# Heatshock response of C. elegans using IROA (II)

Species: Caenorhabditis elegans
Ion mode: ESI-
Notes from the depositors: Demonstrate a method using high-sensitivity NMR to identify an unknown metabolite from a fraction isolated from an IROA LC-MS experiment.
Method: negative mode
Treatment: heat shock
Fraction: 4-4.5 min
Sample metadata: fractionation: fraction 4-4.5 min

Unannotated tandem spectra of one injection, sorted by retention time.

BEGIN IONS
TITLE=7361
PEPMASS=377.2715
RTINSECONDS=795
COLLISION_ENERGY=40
58.996 17
61.988 100
71.096 17
78.959 25
333.261 31
END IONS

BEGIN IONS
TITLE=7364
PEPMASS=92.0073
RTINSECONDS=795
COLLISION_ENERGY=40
50.194 91
50.431 81
54.386 79
54.402 77
61.198 100
72.354 88
END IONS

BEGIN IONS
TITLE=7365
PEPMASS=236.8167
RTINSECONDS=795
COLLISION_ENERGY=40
121.029 5
126.905 100
138.150 3
150.034 3
213.972 4
234.817 14
236.817 47
END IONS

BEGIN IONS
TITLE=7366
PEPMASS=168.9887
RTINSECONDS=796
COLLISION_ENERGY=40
78.959 60
85.030 45
97.066 100
100.967 63
123.082 40
125.061 43
125.097 64
127.051 43
168.991 58
END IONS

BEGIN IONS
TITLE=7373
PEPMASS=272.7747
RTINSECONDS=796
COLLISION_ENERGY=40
59.014 6
126.905 100
270.777 25
272.775 22
END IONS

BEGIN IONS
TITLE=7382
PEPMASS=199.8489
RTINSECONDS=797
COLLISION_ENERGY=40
57.975 100
59.014 5
139.112 6
END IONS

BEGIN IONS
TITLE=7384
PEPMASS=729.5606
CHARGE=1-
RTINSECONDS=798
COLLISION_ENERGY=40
78.959 60
140.011 40
152.995 4
196.038 4
267.232 19
268.235 5
279.232 77
280.236 62
281.247 100
282.251 65
283.255 20
END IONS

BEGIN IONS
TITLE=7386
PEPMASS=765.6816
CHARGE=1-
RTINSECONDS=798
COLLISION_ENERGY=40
78.959 100
112.986 5
140.011 10
141.015 10
142.018 44
152.995 5
156.006 4
200.052 2
281.247 4
281.279 5
282.282 8
283.254 5
283.287 6
284.290 6
293.279 5
294.282 14
295.286 28
296.289 35
297.296 34
298.305 27
299.309 19
300.319 3
END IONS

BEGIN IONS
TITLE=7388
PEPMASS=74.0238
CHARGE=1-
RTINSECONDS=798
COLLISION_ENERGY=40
55.010 2
56.013 6
63.714 1
70.485 2
72.017 6
74.024 100
END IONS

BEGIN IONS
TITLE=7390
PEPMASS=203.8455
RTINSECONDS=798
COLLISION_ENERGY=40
51.757 3
57.975 100
59.971 15
74.583 3
92.729 3
141.289 4
179.373 4
201.850 5
END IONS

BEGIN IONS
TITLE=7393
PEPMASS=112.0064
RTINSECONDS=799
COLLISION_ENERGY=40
68.996 100
84.991 4
END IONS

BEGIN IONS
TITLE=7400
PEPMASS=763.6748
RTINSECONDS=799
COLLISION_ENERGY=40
78.959 100
112.986 5
140.012 16
141.015 10
142.018 43
152.995 3
156.006 5
281.246 3
281.278 3
282.251 2
282.283 5
283.255 3
283.287 5
292.275 3
293.279 14
294.282 32
295.287 34
296.291 36
297.298 29
298.305 16
299.309 10
END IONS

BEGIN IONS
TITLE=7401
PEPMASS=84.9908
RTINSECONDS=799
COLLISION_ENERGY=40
70.051 41
83.025 61
84.991 100
END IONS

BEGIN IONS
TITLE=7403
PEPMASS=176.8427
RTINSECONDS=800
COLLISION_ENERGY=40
58.909 1
118.966 1
146.961 3
176.843 100
END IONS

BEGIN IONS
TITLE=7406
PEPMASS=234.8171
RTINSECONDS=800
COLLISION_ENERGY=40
73.029 4
96.970 3
126.905 100
233.154 35
234.817 31
END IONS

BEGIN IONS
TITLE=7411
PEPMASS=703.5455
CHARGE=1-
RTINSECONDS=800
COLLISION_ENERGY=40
56.053 2
78.959 72
84.864 2
96.970 5
108.101 3
140.011 32
152.995 13
156.006 6
241.216 25
242.220 23
253.216 100
253.949 3
254.220 56
255.223 22
267.231 5
281.246 12
282.251 12
344.336 4
400.987 3
609.028 4
END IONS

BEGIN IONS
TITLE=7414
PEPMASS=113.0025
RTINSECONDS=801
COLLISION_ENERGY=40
68.996 100
84.991 3
113.003 5
END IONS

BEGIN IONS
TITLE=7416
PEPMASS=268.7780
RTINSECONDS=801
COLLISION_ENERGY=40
126.905 100
268.778 20
END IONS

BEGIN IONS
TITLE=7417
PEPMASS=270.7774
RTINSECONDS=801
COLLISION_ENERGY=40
59.014 3
126.905 100
268.778 5
270.777 28
END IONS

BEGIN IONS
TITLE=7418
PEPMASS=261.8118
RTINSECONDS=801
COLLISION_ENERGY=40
103.013 2
126.905 100
259.813 3
261.812 23
END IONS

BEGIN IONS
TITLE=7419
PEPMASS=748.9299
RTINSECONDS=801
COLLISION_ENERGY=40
68.996 4
78.959 37
84.991 100
140.011 7
142.018 6
152.995 4
184.983 25
250.975 37
281.246 8
282.252 11
283.256 12
284.262 8
285.269 6
END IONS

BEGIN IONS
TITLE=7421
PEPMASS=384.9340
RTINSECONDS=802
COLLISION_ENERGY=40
50.004 2
101.024 3
112.986 100
125.112 3
133.148 2
150.016 3
180.212 3
182.941 3
266.927 3
END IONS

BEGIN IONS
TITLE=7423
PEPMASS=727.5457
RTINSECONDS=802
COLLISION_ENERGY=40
61.988 3
78.959 50
96.970 2
112.986 2
140.012 24
152.995 7
156.005 5
196.037 5
200.954 7
202.951 2
267.232 2
279.232 100
280.235 57
281.248 92
282.251 27
366.380 3
END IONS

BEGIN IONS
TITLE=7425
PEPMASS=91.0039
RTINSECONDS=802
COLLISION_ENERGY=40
51.415 6
83.179 9
89.025 100
END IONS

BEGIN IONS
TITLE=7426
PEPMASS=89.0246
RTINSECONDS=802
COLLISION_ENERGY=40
50.212 2
71.014 2
87.009 4
89.025 100
END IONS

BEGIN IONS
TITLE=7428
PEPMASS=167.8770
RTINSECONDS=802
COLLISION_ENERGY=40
57.975 4
68.996 4
96.953 2
97.030 2
97.066 3
100.968 2
101.024 2
123.081 2
125.024 2
125.096 4
153.006 2
167.877 100
END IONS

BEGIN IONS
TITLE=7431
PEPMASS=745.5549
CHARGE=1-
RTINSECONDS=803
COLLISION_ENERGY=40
61.988 2
78.959 53
96.970 3
122.002 2
140.011 27
142.018 6
152.995 6
156.005 2
196.037 6
267.233 3
269.246 7
270.250 3
279.231 7
280.235 8
281.248 100
282.251 68
283.261 43
284.267 36
285.269 10
295.263 4
296.267 3
367.387 2
END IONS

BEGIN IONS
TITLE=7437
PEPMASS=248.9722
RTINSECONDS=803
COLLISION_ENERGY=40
68.996 3
112.986 100
154.973 6
248.973 80
END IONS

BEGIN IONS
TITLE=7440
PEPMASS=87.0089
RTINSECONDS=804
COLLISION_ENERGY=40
60.166 9
74.484 11
76.885 11
87.009 100
END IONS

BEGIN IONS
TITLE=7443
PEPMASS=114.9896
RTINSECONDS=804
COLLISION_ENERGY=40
68.996 100
69.999 3
84.991 4
98.025 2
99.926 4
112.986 5
113.003 5
END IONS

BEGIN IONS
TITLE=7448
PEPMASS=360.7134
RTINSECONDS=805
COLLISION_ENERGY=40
126.905 100
360.713 17
END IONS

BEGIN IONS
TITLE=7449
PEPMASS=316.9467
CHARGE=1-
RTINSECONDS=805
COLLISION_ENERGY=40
112.986 100
END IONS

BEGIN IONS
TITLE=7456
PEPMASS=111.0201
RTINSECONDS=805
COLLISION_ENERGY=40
68.996 100
84.991 4
END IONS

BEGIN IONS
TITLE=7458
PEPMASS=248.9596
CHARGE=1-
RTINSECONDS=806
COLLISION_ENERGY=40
68.996 7
112.986 100
154.974 6
END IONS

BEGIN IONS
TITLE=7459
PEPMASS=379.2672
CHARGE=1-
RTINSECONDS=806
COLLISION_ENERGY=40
60.054 18
61.988 100
78.959 24
88.999 21
96.961 78
119.095 19
161.805 20
233.764 22
336.417 22
END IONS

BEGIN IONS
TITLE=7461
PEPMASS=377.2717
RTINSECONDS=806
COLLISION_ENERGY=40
61.988 100
94.990 46
96.961 65
159.210 63
182.807 52
185.777 53
208.859 54
260.242 59
311.169 67
313.132 52
END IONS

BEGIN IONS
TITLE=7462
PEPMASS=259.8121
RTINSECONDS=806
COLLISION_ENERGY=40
126.905 100
259.813 18
END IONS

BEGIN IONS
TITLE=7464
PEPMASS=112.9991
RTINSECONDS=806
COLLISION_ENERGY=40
68.996 100
84.991 4
113.003 4
END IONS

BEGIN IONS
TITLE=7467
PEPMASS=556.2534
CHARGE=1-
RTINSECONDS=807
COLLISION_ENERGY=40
62.053 7
78.959 55
80.906 6
96.971 6
152.995 13
155.002 9
156.006 14
194.083 13
206.095 16
210.091 8
233.068 100
234.073 30
235.084 95
236.090 26
263.078 10
277.179 7
438.170 7
475.250 7
515.601 7
END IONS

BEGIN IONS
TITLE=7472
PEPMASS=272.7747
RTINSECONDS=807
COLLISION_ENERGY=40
59.014 7
126.905 100
270.777 23
272.774 15
END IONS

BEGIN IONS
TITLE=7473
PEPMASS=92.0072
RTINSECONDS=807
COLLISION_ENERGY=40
53.285 72
57.267 74
65.827 100
82.795 83
END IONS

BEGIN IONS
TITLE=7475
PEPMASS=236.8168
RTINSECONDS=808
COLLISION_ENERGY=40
50.038 2
52.970 2
74.024 3
121.029 5
126.905 100
128.836 3
154.106 3
165.091 3
176.137 3
234.817 6
236.816 37
END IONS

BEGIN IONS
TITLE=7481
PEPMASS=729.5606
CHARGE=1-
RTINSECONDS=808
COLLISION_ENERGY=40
78.959 67
122.001 2
140.012 42
196.038 2
267.233 15
268.236 4
269.247 4
279.201 2
279.232 72
280.235 68
281.247 100
282.251 64
283.256 19
END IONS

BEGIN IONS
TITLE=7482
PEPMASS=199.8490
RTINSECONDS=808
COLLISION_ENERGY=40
57.975 100
59.014 2
59.971 2
139.112 8
199.849 4
END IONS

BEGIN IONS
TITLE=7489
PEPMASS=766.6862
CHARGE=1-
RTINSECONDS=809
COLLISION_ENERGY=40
78.959 100
112.986 5
118.992 4
134.987 3
140.012 10
141.015 8
142.018 52
184.984 13
200.954 7
202.951 6
282.282 9
283.257 3
283.286 7
284.260 3
284.290 8
294.281 9
295.286 22
296.289 38
297.295 42
298.305 27
299.309 25
300.320 5
END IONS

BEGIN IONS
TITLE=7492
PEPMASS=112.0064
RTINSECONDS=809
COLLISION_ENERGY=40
68.995 100
84.991 4
END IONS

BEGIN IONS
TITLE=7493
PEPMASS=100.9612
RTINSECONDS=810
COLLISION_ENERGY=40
50.926 1
57.034 2
61.988 1
73.048 1
78.966 7
98.972 7
99.009 2
100.961 100
END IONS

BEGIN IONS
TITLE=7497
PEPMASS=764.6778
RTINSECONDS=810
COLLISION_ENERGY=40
78.959 100
96.970 5
134.987 5
140.011 14
141.015 8
142.018 44
152.995 4
156.005 4
200.954 14
281.247 5
281.280 4
282.251 2
282.283 6
283.286 3
293.280 9
294.282 22
295.286 33
296.290 41
297.297 35
298.305 22
299.309 13
300.319 4
END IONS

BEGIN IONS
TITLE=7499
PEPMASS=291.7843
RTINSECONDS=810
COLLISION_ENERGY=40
57.034 4
57.975 100
89.025 4
96.961 15
193.159 19
219.249 4
221.154 19
236.105 8
243.822 5
277.340 5
END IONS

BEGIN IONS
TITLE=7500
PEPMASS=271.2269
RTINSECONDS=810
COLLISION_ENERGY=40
59.014 7
126.905 100
END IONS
